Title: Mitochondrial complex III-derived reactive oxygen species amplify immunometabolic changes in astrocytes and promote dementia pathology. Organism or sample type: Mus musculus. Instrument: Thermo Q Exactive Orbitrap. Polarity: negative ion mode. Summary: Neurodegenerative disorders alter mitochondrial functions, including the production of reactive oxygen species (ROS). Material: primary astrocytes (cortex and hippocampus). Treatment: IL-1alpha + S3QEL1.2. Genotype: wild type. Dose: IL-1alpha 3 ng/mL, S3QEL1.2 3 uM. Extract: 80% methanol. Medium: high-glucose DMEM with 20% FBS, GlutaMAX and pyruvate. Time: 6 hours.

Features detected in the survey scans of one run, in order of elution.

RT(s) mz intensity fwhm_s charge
721 266.088 1.8e5 12 -
721 405.091 1.7e5 7 -
721 217.989 1.3e5 12 -
721 157.123 1.1e5 88 -
721 154.015 1.0e5 39 -
721 189.052 8.1e4 10 -
721 248.023 7.0e4 20 -
721 438.101 6.7e4 9 -
721 139.017 6.0e4 46 -
721 249.983 5.3e4 12 -
721 462.113 5.2e4 5 -
721 245.033 4.9e4 32 -
721 182.013 3.9e4 13 -
721 220.028 2.9e4 7 -
722 261.038 2.2e5 10 -
722 171.041 2.0e5 12 -
722 193.035 2.0e5 16 -
722 359.055 1.7e5 11 -
722 373.029 1.4e5 11 -
722 219.978 1.4e5 10 -
722 402.986 1.2e5 9 -
722 404.024 1.1e5 9 -
722 393.073 1.1e5 9 -
722 80.975 1.0e5 13 -
722 360.011 9.9e4 16 -
722 230.973 9.7e4 13 -
722 270.101 9.6e4 70 -
722 361.065 8.3e4 7 -
722 375.015 7.9e4 10 -
722 419.053 7.0e4 21 -
722 445.082 6.9e4 12 -
722 285.019 6.9e4 10 -
722 250.987 4.7e4 9 -
722 103.004 4.4e4 26 -
722 148.044 4.2e4 22 -
723 346.054 3.3e5 9 -
723 351.047 1.8e5 11 -
723 267.989 1.3e5 12 -
723 154.928 1.0e5 22 -
723 313.044 8.9e4 10 -
